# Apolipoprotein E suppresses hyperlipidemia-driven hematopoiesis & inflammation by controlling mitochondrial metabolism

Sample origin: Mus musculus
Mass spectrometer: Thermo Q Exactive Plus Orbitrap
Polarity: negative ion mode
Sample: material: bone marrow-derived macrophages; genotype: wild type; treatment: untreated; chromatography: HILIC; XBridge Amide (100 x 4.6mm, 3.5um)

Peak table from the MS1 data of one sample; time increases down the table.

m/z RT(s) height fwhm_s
198.909 5 5.7e4 46
327.087 5 4.3e4 98
255.823 7 6.0e4 7
105.990 7 4.9e4 12
257.819 7 4.7e4 8
86.000 9 1.1e6 10
132.900 9 9.1e5 17
243.900 9 8.5e5 7
161.914 9 4.8e5 7
245.895 9 3.1e5 7
216.881 9 1.2e5 7
225.928 9 7.2e4 12
218.877 9 7.0e4 7
63.993 9 6.3e4 24
130.992 9 6.2e4 13
125.929 9 6.0e4 7
191.859 9 5.4e4 7
162.914 9 5.2e4 5
157.977 9 4.3e4 31
66.010 10 2.4e5 26
134.891 10 1.1e5 14
135.058 10 7.2e4 11
134.731 10 6.3e4 9
62.039 10 4.5e4 14
134.938 10 4.1e4 23
118.899 12 5.9e4 9
134.902 12 4.0e4 21
120.038 14 5.3e5 418
304.027 14 4.0e5 93
235.954 14 3.4e5 48
306.024 14 1.5e5 74
200.024 14 9.1e4 57
313.931 14 7.1e4 53
354.087 14 5.9e4 88
119.976 15 7.2e4 40
425.124 15 4.8e4 58
125.900 22 6.2e4 12
118.987 24 4.3e4 41
121.032 24 4.1e4 47
119.031 26 8.8e4 36
154.995 26 4.9e4 31
119.017 27 8.2e5 16
158.912 27 8.3e4 28
69.010 36 4.8e5 38
141.012 36 9.6e4 36
122.000 36 7.7e4 162
125.900 36 7.1e4 17
119.040 38 8.9e4 187
141.080 38 4.8e4 62
119.083 38 4.4e4 107
121.039 41 1.1e5 229
398.125 43 4.3e4 54
141.012 45 1.1e5 48
119.031 45 9.5e4 38
156.985 45 7.3e4 29
125.900 45 7.0e4 17
154.996 45 4.7e4 48
73.030 48 4.6e5 17
85.030 48 2.3e5 95
278.001 48 7.6e4 76
140.955 48 4.4e4 61
119.017 50 8.4e5 22
143.036 50 4.9e4 61
141.192 52 7.9e4 19
119.171 52 5.8e4 19
140.844 52 4.5e4 7
156.984 53 6.4e4 42
61.020 53 5.9e4 21
141.025 53 4.6e4 57
278.011 55 4.4e4 41
61.020 58 5.8e4 12
69.010 64 5.4e5 69
130.957 72 4.8e5 9
154.996 72 4.3e4 42
119.031 74 8.6e4 50
91.030 79 2.9e5 24
143.036 79 4.1e4 17
141.012 85 9.0e4 45
116.973 86 7.9e5 31
73.030 86 4.8e5 31
119.031 86 7.5e4 33
125.900 88 1.0e5 49
60.020 88 5.5e4 26
61.020 91 5.7e4 21
140.842 95 6.0e4 12
118.030 102 6.8e4 61
278.011 102 6.8e4 43
61.020 102 5.2e4 9
141.012 104 1.2e5 42
119.031 104 9.4e4 31
154.995 104 4.7e4 88
60.020 107 5.8e4 19
73.030 109 5.0e5 28
125.900 109 1.1e5 19
114.936 109 9.3e4 124
119.017 111 8.8e5 40
126.905 111 2.7e5 166
116.973 112 9.9e5 76
130.958 112 5.7e5 108
143.036 112 6.0e4 29
69.010 116 6.1e5 14
91.030 116 3.2e5 36
135.020 116 1.8e5 59
85.005 116 8.0e4 147
127.898 117 5.3e4 124
60.020 117 5.1e4 22
135.971 121 4.8e5 162
69.010 126 5.0e5 9
119.031 126 7.8e4 33
304.980 128 5.9e4 22
281.002 131 1.4e5 85
135.945 131 5.4e4 147
140.955 131 4.5e4 67
91.030 133 2.9e5 26
132.955 133 2.1e5 179
143.036 133 6.8e4 50
356.982 133 5.4e4 69
319.008 135 1.5e5 59
267.072 135 1.1e5 100
243.046 135 9.3e4 88
304.053 135 7.0e4 97
354.985 136 7.5e4 64
219.088 136 4.3e4 57
215.015 138 8.1e5 16
243.028 138 4.8e5 66
190.971 138 3.8e5 22
266.079 138 3.0e5 36
125.900 138 1.3e5 40
141.012 138 9.9e4 43
351.112 138 7.3e4 31
245.043 138 4.5e4 19
73.030 140 5.1e5 294
192.968 140 2.3e5 21
181.054 140 4.3e4 29
268.948 140 4.2e4 40
194.965 140 4.2e4 29
119.031 142 8.0e4 26
124.999 142 6.8e4 138
192.959 142 6.2e4 121
141.012 143 1.2e5 48
157.196 143 5.0e4 17
314.981 143 4.7e4 60
154.037 145 1.7e5 16
141.192 145 9.9e4 10
140.842 145 8.1e4 9
283.029 145 7.2e4 38
119.170 145 7.0e4 10
137.036 145 5.5e4 164
142.020 147 8.0e5 51
83.025 147 3.5e5 164
286.912 147 2.2e5 150
252.979 147 1.7e5 90
202.026 147 1.2e5 60
218.007 147 7.7e4 46
143.037 147 6.9e4 10
176.981 147 5.6e4 174
141.079 147 5.1e4 39
140.972 147 4.5e4 39
273.038 147 4.2e4 45
251.981 147 4.2e4 43
173.005 148 9.1e5 116
210.932 148 4.6e5 154
236.953 148 4.1e5 130
250.982 148 3.9e5 93
175.002 148 3.1e5 117
134.865 148 1.7e5 179
209.934 148 1.4e5 171
232.925 148 1.3e5 159
277.097 148 9.5e4 31
259.041 148 6.6e4 60
237.953 148 6.1e4 102
299.006 148 5.9e4 29
328.960 148 5.7e4 41
293.029 148 5.4e4 28
141.025 148 4.6e4 66
141.063 148 4.2e4 41
128.036 150 1.1e6 10
61.020 155 5.0e4 14
288.909 157 8.5e4 152
268.902 159 4.2e4 118
398.938 162 2.5e5 10
489.278 162 1.3e5 15
525.942 162 1.1e5 9
125.900 162 1.0e5 21
448.934 162 7.2e4 9
128.036 164 1.1e6 14
348.941 164 7.3e4 9
359.997 164 6.1e4 9
298.943 166 4.1e5 10
284.114 168 2.0e5 10
507.053 168 1.8e5 10
612.958 168 1.7e5 10
248.947 168 4.9e4 9
512.961 169 9.8e5 10
468.971 169 1.4e5 10
239.067 169 1.4e5 9
105.961 169 1.3e5 10
141.023 169 1.2e5 170
141.013 169 1.0e5 22
244.908 169 9.3e4 10
246.905 169 9.3e4 10
119.032 169 7.5e4 24
298.094 169 6.4e4 9
155.009 169 5.3e4 171
349.243 169 5.3e4 9
312.110 169 5.2e4 9
368.978 171 9.1e5 8
136.892 171 9.1e5 9
473.284 171 6.3e5 10
100.946 171 5.6e5 10
314.125 171 4.1e5 15
321.211 171 4.1e5 8
123.902 171 3.7e5 121
117.929 171 3.4e5 174
465.305 171 2.6e5 7
159.940 171 1.8e5 22
114.934 171 1.2e5 174
462.964 171 1.2e5 7
125.901 171 1.1e5 23
141.012 171 1.1e5 49
317.140 171 8.5e4 9
335.227 171 7.9e4 7
156.945 171 7.5e4 17
118.927 171 7.2e4 174
156.986 171 6.6e4 22
114.921 171 5.1e4 12
143.036 171 4.6e4 15
159.993 171 4.2e4 29
221.067 171 4.0e4 43
270.135 173 1.1e6 7
307.195 173 9.9e5 8
337.206 173 7.0e5 8
351.222 173 3.7e5 8
91.022 173 3.2e5 5
395.248 173 2.4e5 8
148.953 173 1.9e5 8
362.971 173 1.8e5 8
105.990 173 1.7e5 13
421.227 173 1.5e5 8
637.310 173 1.3e5 10
334.028 173 1.0e5 7
719.154 173 8.8e4 7
160.936 173 8.3e4 7
195.088 173 8.1e4 178
365.238 173 6.9e4 8
485.222 173 6.5e4 8
120.032 173 5.7e4 14
169.878 173 5.3e4 112
168.067 173 4.9e4 119
154.996 173 4.6e4 33
256.120 174 1.2e6 12
312.974 174 1.1e6 8
309.175 174 1.0e6 8
330.035 174 8.8e5 10
268.983 174 6.9e5 8
243.124 174 6.4e5 10
323.190 174 4.0e5 10
381.233 174 3.6e5 8
155.144 174 3.2e5 12
671.271 174 2.2e5 10
291.091 174 2.0e5 10
799.016 174 1.3e5 7
439.274 174 1.1e5 10
507.186 174 1.0e5 7
645.134 174 9.8e4 7
236.972 174 7.7e4 43
353.216 174 6.8e4 8
267.079 174 5.5e4 14
121.014 174 4.7e4 174
225.062 176 1.0e6 13
315.076 176 8.1e5 13
867.526 176 7.2e5 8
250.145 176 7.0e5 8
865.511 176 6.4e5 8
869.541 176 4.6e5 8
353.201 176 4.2e5 10
91.022 176 4.1e5 10
149.010 176 3.9e5 12
843.526 176 3.8e5 10
224.028 176 2.5e5 10
367.216 176 2.2e5 18
465.290 176 1.5e5 10
225.026 176 1.4e5 12
425.258 176 1.4e5 8
423.328 176 1.2e5 7
363.126 176 1.1e5 7
265.163 176 1.1e5 7
226.062 176 9.8e4 10
227.059 176 8.9e4 8
218.986 176 8.1e4 7
347.152 176 7.8e4 12
137.025 176 5.8e4 78
241.057 178 1.1e6 12
166.041 178 6.3e5 15
819.524 178 6.3e5 8
841.511 178 5.6e5 10
821.539 178 3.6e5 8
153.869 178 2.7e5 8
387.098 178 2.2e5 12
251.133 178 2.1e5 12
155.866 178 2.0e5 8
426.969 178 1.9e5 10
411.243 178 1.5e5 8
299.082 178 1.3e5 8
349.206 178 1.1e5 10
215.039 178 7.9e4 10
61.020 178 7.9e4 24
120.017 178 7.3e4 100
462.069 179 8.9e5 10
132.900 179 8.9e5 13
653.305 179 4.5e5 12
249.150 179 3.7e5 10
795.524 179 2.4e5 10
397.228 179 2.2e5 10
443.249 179 2.0e5 7
817.509 179 2.0e5 8
138.890 179 1.6e5 12
441.254 179 1.1e5 7
793.509 179 1.1e5 8
628.328 179 8.5e4 8
329.191 179 7.3e4 8
340.108 179 6.9e4 8
180.042 179 6.1e4 179
120.057 179 6.0e4 17
273.128 181 8.8e5 8
194.906 181 8.6e5 8
266.079 181 3.7e5 70
242.177 181 3.3e5 8
198.861 181 3.0e5 8
196.864 181 2.9e5 12
236.953 181 2.8e5 7
373.097 181 2.3e5 8
596.336 181 2.3e5 8
349.170 181 2.2e5 10
237.117 181 2.2e5 10
264.161 181 2.0e5 8
300.068 181 1.7e5 7
307.159 181 1.5e5 13
167.837 181 1.5e5 17
467.306 181 1.5e5 8
240.015 181 1.4e5 7
398.105 181 1.4e5 7
224.020 181 1.3e5 12
102.020 181 1.1e5 229
277.096 181 1.1e5 7
277.033 181 9.4e4 10
363.186 181 9.4e4 8
371.106 181 8.9e4 12
200.858 181 8.9e4 8
119.031 181 8.2e4 61
399.313 181 7.9e4 8
180.088 181 6.9e4 17
212.980 183 9.1e5 12
230.997 183 6.3e5 8
214.073 183 6.0e5 8
390.241 183 5.3e5 8
210.932 183 4.8e5 8
223.101 183 4.0e5 10
165.020 183 3.7e5 10
219.176 183 3.5e5 10
275.036 183 2.8e5 8
293.144 183 1.9e5 10
136.991 183 1.8e5 229
335.154 183 1.8e5 10
245.104 183 1.6e5 8
271.041 183 1.5e5 10
163.841 183 1.4e5 7
165.838 183 1.2e5 10
403.193 183 1.2e5 8
223.065 183 1.2e5 11
295.123 183 1.2e5 12
327.068 183 1.1e5 8
205.160 183 1.1e5 58
235.974 183 1.0e5 39
62.021 183 9.3e4 192
203.003 183 8.9e4 7
385.297 183 8.7e4 18
186.078 183 7.3e4 17
101.061 183 7.3e4 10
351.112 183 6.7e4 20
417.323 184 1.0e6 8
209.086 184 1.0e6 10
188.987 184 7.4e5 10
341.162 184 7.4e5 10
252.074 184 5.6e5 10
279.128 184 4.2e5 10
325.312 184 3.2e5 10
297.208 184 3.2e5 11
361.188 184 3.2e5 12
132.868 184 3.1e5 179
405.208 184 3.1e5 7
229.054 184 3.1e5 10
221.155 184 3.0e5 10
393.279 184 2.8e5 8
262.036 184 2.5e5 8
169.834 184 2.2e5 12
371.067 184 2.2e5 7
307.123 184 2.1e5 12
321.175 184 1.9e5 10
321.138 184 1.8e5 10
